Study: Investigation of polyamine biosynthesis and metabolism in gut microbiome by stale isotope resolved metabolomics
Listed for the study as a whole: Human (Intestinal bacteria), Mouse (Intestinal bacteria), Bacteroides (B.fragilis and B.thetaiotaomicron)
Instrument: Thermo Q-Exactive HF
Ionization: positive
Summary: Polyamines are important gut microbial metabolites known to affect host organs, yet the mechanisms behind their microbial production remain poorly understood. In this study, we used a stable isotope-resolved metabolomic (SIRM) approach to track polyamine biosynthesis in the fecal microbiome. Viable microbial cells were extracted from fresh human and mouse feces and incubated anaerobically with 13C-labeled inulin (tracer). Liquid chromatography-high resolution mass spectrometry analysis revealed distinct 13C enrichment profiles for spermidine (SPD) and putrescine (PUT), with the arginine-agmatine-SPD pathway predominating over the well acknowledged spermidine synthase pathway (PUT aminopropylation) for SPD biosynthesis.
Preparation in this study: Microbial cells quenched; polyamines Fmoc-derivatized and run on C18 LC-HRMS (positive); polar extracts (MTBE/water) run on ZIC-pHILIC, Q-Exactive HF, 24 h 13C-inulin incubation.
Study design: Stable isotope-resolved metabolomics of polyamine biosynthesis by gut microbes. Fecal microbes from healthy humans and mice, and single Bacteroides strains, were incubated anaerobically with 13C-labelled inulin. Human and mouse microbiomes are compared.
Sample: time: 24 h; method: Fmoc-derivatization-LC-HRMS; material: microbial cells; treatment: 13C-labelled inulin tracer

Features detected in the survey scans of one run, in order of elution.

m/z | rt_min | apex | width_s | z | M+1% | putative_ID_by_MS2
101.0600 | 8.55 | 5.2e6 | 8 | - | - |
107.0494 | 8.55 | 9.2e6 | 3 | - | - |
401.1701 | 8.57 | 3.9e6 | 11 | 1 | 20 |
387.1543 | 8.58 | 1.2e8 | 9 | 1 | 23 | C20H23N2O6+
115.0424 | 8.58 | 3.6e6 | 7 | - | - |
116.0423 | 8.59 | 3.7e7 | 9 | 1 | 11 |
179.0853 | 8.59 | 7.4e8 | 8 | 1 | 15 |
192.0499 | 8.59 | 2.4e8 | 8 | - | - | C6H10NO6+
371.1312 | 8.59 | 2.3e8 | 8 | - | - |
148.0602 | 8.59 | 1.0e8 | 8 | - | - | C5H10NO4+
326.1380 | 8.59 | 4.9e7 | 8 | - | - | C19H20NO4+
178.0775 | 8.59 | 2.4e7 | 8 | - | - |
739.2483 | 8.59 | 1.3e7 | 6 | 1 | 50 |
116.0343 | 8.60 | 5.1e7 | 4 | 1 | 5 |
107.0493 | 8.60 | 9.9e6 | 5 | - | - |
115.0391 | 8.61 | 6.9e8 | 8 | - | - | C5H7O3+
87.0445 | 8.61 | 3.3e7 | 6 | - | - |
370.1279 | 8.61 | 1.0e9 | 8 | - | - |
372.1338 | 8.61 | 3.2e7 | 8 | 1 | 12 |
193.0534 | 8.61 | 1.6e7 | 8 | 1 | 18 |
327.1415 | 8.61 | 1.1e7 | 8 | - | - |
294.1120 | 8.61 | 3.5e6 | 8 | - | - |
415.1856 | 8.62 | 1.9e7 | 13 | 1 | 31 |
149.0636 | 8.63 | 5.5e6 | 8 | - | - |
179.0935 | 8.63 | 4.9e6 | 8 | - | - |
101.0600 | 8.66 | 4.5e6 | 4 | - | - |
195.0801 | 8.71 | 7.8e6 | 6 | 1 | 17 | C14H11O+
101.0600 | 8.71 | 4.7e6 | 2 | - | - |
130.1590 | 8.72 | 2.5e8 | 63 | - | - | C8H20N+
99.0807 | 8.73 | 6.6e6 | 1 | - | - |
101.0600 | 8.76 | 5.2e6 | 3 | - | - |
372.1255 | 8.81 | 1.1e7 | 5 | 1 | 21 |
150.0581 | 8.81 | 6.4e6 | 5 | 1 | 6 |
101.0600 | 8.82 | 5.4e6 | 10 | - | - |
460.2686 | 8.88 | 5.4e6 | 6 | - | - |
415.2108 | 8.89 | 5.1e7 | 7 | 1 | 27 |
432.2374 | 8.89 | 1.4e7 | 6 | 1 | 28 |
119.0856 | 8.89 | 6.3e6 | 6 | 1 | 10 |
118.0863 | 8.91 | 1.2e7 | 2 | - | - |
194.1173 | 8.91 | 9.5e6 | 7 | 1 | 13 |
437.1927 | 8.93 | 6.8e6 | 5 | - | - |
116.0707 | 8.93 | 5.6e6 | 3 | 1 | 6 | C5H10NO2+
162.0758 | 8.95 | 6.8e6 | 7 | 1 | 7 |
118.0863 | 8.96 | 1.6e7 | 4 | - | - |
340.1537 | 8.96 | 1.3e7 | 7 | 1 | 21 |
179.0852 | 8.96 | 1.6e8 | 7 | 1 | 16 |
104.0708 | 8.96 | 3.2e7 | 3 | - | - | C4H10NO2+
148.0602 | 8.96 | 1.6e7 | 7 | 1 | 6 |
326.1381 | 8.97 | 6.6e7 | 7 | 1 | 20 |
348.1199 | 8.97 | 1.2e7 | 7 | 1 | 21 |
362.1355 | 8.97 | 5.9e6 | 6 | 1 | 21 |
371.1958 | 8.97 | 4.6e6 | 9 | 1 | 22 |
178.0774 | 8.97 | 3.3e6 | 8 | - | - |
107.0494 | 8.99 | 1.2e7 | 126 | - | - |
181.0644 | 9.05 | 8.2e6 | 7 | - | - |
427.1645 | 9.05 | 8.0e6 | 6 | 1 | 28 | C26H22N2O4 [M+H]+
101.0600 | 9.05 | 5.2e6 | 10 | - | - |
99.0807 | 9.08 | 7.2e6 | 41 | - | - |
355.1282 | 9.10 | 9.0e7 | 7 | 1 | 20 |
360.0834 | 9.13 | 3.4e6 | 5 | 1 | 28 |
101.0600 | 9.14 | 5.1e6 | 2 | - | - |
101.0600 | 9.17 | 4.9e6 | 4 | - | - |
101.0600 | 9.22 | 5.0e6 | 1 | - | - |
130.1590 | 9.24 | 2.8e8 | 33 | - | - | C8H20N+
101.0600 | 9.24 | 4.5e6 | 1 | - | - |
101.0600 | 9.28 | 4.5e6 | 2 | - | - |
101.0600 | 9.31 | 5.0e6 | 12 | - | - |
225.0906 | 9.33 | 5.7e6 | 6 | 1 | 15 | C15H13O2+
166.0861 | 9.39 | 2.2e7 | 6 | 1 | 10 | Phenylalanine, C9H11NO2 [M+H]+
120.0808 | 9.39 | 1.7e7 | 5 | 1 | 1 | C8H10N+
388.1536 | 9.39 | 6.7e6 | 6 | 1 | 28 | C24H22NO4+
410.1356 | 9.39 | 5.2e6 | 5 | 1 | 26 | C24H21NNaO4+
302.2684 | 9.44 | 4.5e6 | 7 | 1 | 19 | C17H36NO3+
179.0853 | 9.44 | 1.0e8 | 8 | 1 | 15 |
130.0864 | 9.44 | 8.2e6 | 7 | 1 | 7 |
86.0969 | 9.44 | 8.1e6 | 3 | 1 | 6 |
132.1017 | 9.46 | 4.3e7 | 7 | 1 | 0 |
86.0969 | 9.46 | 7.3e6 | 3 | 1 | 7 |
354.1693 | 9.47 | 2.9e7 | 7 | 1 | 24 | C21H24NO4+
376.1512 | 9.47 | 1.9e7 | 7 | 1 | 20 |
176.0915 | 9.47 | 1.2e7 | 7 | 1 | 8 | C7H14NO4+
371.1958 | 9.47 | 6.5e6 | 7 | - | - |
101.0600 | 9.65 | 4.7e6 | 10 | - | - |
130.1590 | 9.74 | 3.0e8 | 25 | - | - | C8H20N+
130.1590 | 9.76 | 3.0e8 | 2 | - | - | C8H20N+
130.1590 | 9.80 | 3.0e8 | 1 | - | - | C8H20N+
101.0600 | 9.84 | 4.5e6 | 8 | - | - |
130.1590 | 9.85 | 3.1e8 | 6 | - | - | C8H20N+
99.0808 | 9.88 | 5.9e6 | 35 | - | - |
179.0853 | 9.92 | 1.4e7 | 7 | 1 | 15 |
101.0600 | 9.92 | 4.6e6 | 19 | - | - |
130.1590 | 9.96 | 3.1e8 | 4 | - | - | C8H20N+
130.1590 | 9.99 | 3.1e8 | 1 | - | - | C8H20N+
131.1623 | 10.08 | 2.7e7 | 1 | - | - |
130.1590 | 10.09 | 3.2e8 | 3 | - | - |
101.0600 | 10.21 | 3.7e6 | 2 | - | - |
130.1590 | 10.27 | 3.5e8 | 8 | - | - | C8H20N+
99.0808 | 10.45 | 5.0e6 | 14 | - | - |
577.2327 | 10.47 | 5.4e6 | 6 | 1 | 40 |
130.1591 | 10.49 | 3.5e8 | 3 | - | - | C8H20N+
101.0600 | 10.51 | 3.4e6 | 2 | - | - |
130.1590 | 10.54 | 3.6e8 | 4 | - | - | C8H20N+
191.0853 | 10.54 | 5.7e6 | 6 | 1 | 16 |
101.0600 | 10.55 | 3.5e6 | 3 | - | - |
131.1623 | 10.58 | 3.0e7 | 1 | - | - |
130.1590 | 10.61 | 3.6e8 | 4 | - | - | C8H20N+
130.1590 | 10.66 | 3.7e8 | 4 | 1 | 9 | C8H20N+
591.2481 | 10.66 | 1.7e7 | 7 | 1 | 42 |
131.1623 | 10.72 | 3.2e7 | 1 | - | - |
130.1549 | 10.75 | 3.6e6 | 4 | - | - |
130.1590 | 10.79 | 3.7e8 | 6 | - | - | C8H20N+
130.1590 | 10.87 | 3.8e8 | 3 | - | - | C8H20N+
99.0807 | 10.88 | 4.0e6 | 4 | - | - |
99.0808 | 10.94 | 4.2e6 | 12 | - | - |
130.1590 | 10.95 | 3.6e8 | 4 | - | - | C8H20N+
99.0808 | 10.95 | 3.8e6 | 2 | - | - |
130.1590 | 10.99 | 3.8e8 | 3 | - | - | C8H20N+
130.1590 | 11.03 | 3.9e8 | 3 | - | - | C8H20N+
99.0807 | 11.14 | 3.6e6 | 10 | - | - |
359.2937 | 11.14 | 4.2e6 | 6 | 1 | 31 | C24H39O2+
107.0494 | 11.16 | 4.9e6 | 1 | - | - |
107.0493 | 11.18 | 4.8e6 | 2 | - | - |
107.0494 | 11.23 | 4.6e6 | 4 | - | - |
149.0232 | 11.24 | 1.6e8 | 8 | 1 | 9 |
279.1587 | 11.24 | 6.0e7 | 8 | 1 | 17 |
205.0857 | 11.24 | 2.8e7 | 7 | 1 | 13 |
301.1405 | 11.24 | 7.0e6 | 9 | 1 | 18 |
107.0494 | 11.27 | 4.5e6 | 4 | - | - |
130.1590 | 11.28 | 4.1e8 | 13 | - | - | C8H20N+
131.1624 | 11.32 | 3.3e7 | 1 | - | - |
107.0495 | 11.33 | 3.9e6 | 2 | - | - |
130.1590 | 11.38 | 4.1e8 | 6 | - | - |
179.0853 | 11.39 | 9.0e6 | 7 | - | - |
533.2429 | 11.40 | 2.6e7 | 7 | 1 | 36 | C34H33N2O4+
555.2246 | 11.40 | 3.6e6 | 8 | 1 | 41 |
130.1549 | 11.41 | 3.3e6 | 3 | - | - |
130.1543 | 11.47 | 3.3e6 | 10 | - | - |
130.1590 | 11.51 | 4.1e8 | 4 | - | - | C8H20N+
107.0493 | 11.52 | 3.7e6 | 5 | - | - |
107.0493 | 11.55 | 3.4e6 | 2 | - | - |
131.1623 | 11.56 | 3.4e7 | 1 | - | - |
107.0493 | 11.60 | 3.5e6 | 3 | - | - |
130.1590 | 11.64 | 4.3e8 | 9 | - | - | C8H20N+
569.2401 | 11.66 | 4.5e6 | 8 | 1 | 38 |
547.2585 | 11.67 | 4.9e7 | 7 | 1 | 38 |
179.0853 | 11.67 | 6.8e6 | 8 | 1 | 16 |
131.1623 | 11.71 | 3.4e7 | 2 | - | - |
130.1590 | 11.73 | 4.3e8 | 4 | - | - | C8H20N+
131.1623 | 11.75 | 3.6e7 | 1 | - | - |
130.1641 | 11.81 | 3.3e6 | 19 | - | - |
102.1280 | 11.87 | 3.3e6 | 3 | - | - |
131.1623 | 11.88 | 3.7e7 | 1 | - | - |
130.1541 | 11.89 | 3.8e6 | 9 | - | - |
130.1590 | 11.94 | 4.5e8 | 16 | - | - | C8H20N+
131.1623 | 12.01 | 3.8e7 | 1 | - | - |
130.1590 | 12.03 | 4.6e8 | 6 | - | - |
130.1544 | 12.07 | 4.6e6 | 8 | - | - |
131.1623 | 12.09 | 3.6e7 | 3 | - | - |
130.1590 | 12.13 | 4.5e8 | 6 | - | - | C8H20N+
485.2891 | 12.15 | 5.5e6 | 6 | 1 | 32 |
502.3156 | 12.15 | 4.2e6 | 6 | 1 | 32 |
130.1639 | 12.20 | 5.3e6 | 10 | - | - |
130.1541 | 12.22 | 3.7e6 | 7 | - | - |
131.1623 | 12.23 | 3.8e7 | 1 | - | - |
609.2222 | 12.30 | 9.1e6 | 6 | 1 | 39 |
130.1590 | 12.33 | 4.7e8 | 8 | - | - | C8H20N+
275.2576 | 12.34 | 4.4e6 | 8 | - | - | C16H35O3+
130.1542 | 12.36 | 3.9e6 | 7 | - | - |
102.1280 | 12.36 | 3.3e6 | 3 | - | - |
130.1647 | 12.37 | 3.7e6 | 1 | - | - |
130.1542 | 12.41 | 3.7e6 | 4 | - | - |
130.1590 | 12.45 | 4.8e8 | 5 | - | - | C8H20N+
547.2583 | 12.49 | 5.9e6 | 2 | - | - |
130.1590 | 12.49 | 4.9e8 | 4 | 1 | 9 |
88.1125 | 12.49 | 3.4e6 | 3 | - | - |
131.1623 | 12.55 | 3.9e7 | 2 | - | - |
88.1125 | 12.55 | 3.2e6 | 5 | - | - |
130.1590 | 12.56 | 4.6e8 | 2 | 1 | 0 | C8H20N+
102.1280 | 12.57 | 3.4e6 | 4 | - | - |
130.1590 | 12.63 | 4.5e8 | 2 | - | - | C8H20N+
130.1590 | 12.66 | 4.7e8 | 4 | 1 | 9 |
436.1900 | 12.70 | 3.3e6 | 7 | 1 | 35 |
130.1590 | 12.73 | 4.9e8 | 4 | - | - | C8H20N+
130.1590 | 12.81 | 4.7e8 | 3 | 1 | 8 |
131.1623 | 12.84 | 4.0e7 | 1 | - | - |
130.1590 | 12.86 | 4.7e8 | 6 | - | - | C8H20N+
102.1280 | 12.90 | 3.4e6 | 6 | - | - |
130.1540 | 12.93 | 4.1e6 | 6 | - | - |
102.1280 | 12.94 | 3.3e6 | 2 | - | - |
130.1590 | 13.02 | 4.7e8 | 5 | 1 | 9 | C8H20N+
102.1280 | 13.04 | 3.4e6 | 1 | - | - |
88.1125 | 13.04 | 3.3e6 | 2 | - | - |
131.1623 | 13.06 | 4.1e7 | 2 | - | - |
130.1544 | 13.06 | 5.1e6 | 9 | - | - |
130.1540 | 13.06 | 4.1e6 | 5 | - | - |
131.1622 | 13.10 | 3.9e7 | 1 | - | - |
131.1621 | 13.12 | 4.0e7 | 5 | - | - |
130.1590 | 13.20 | 4.9e8 | 1 | - | - |
88.1125 | 13.20 | 3.5e6 | 17 | - | - |
102.1280 | 13.21 | 3.7e6 | 4 | - | - |
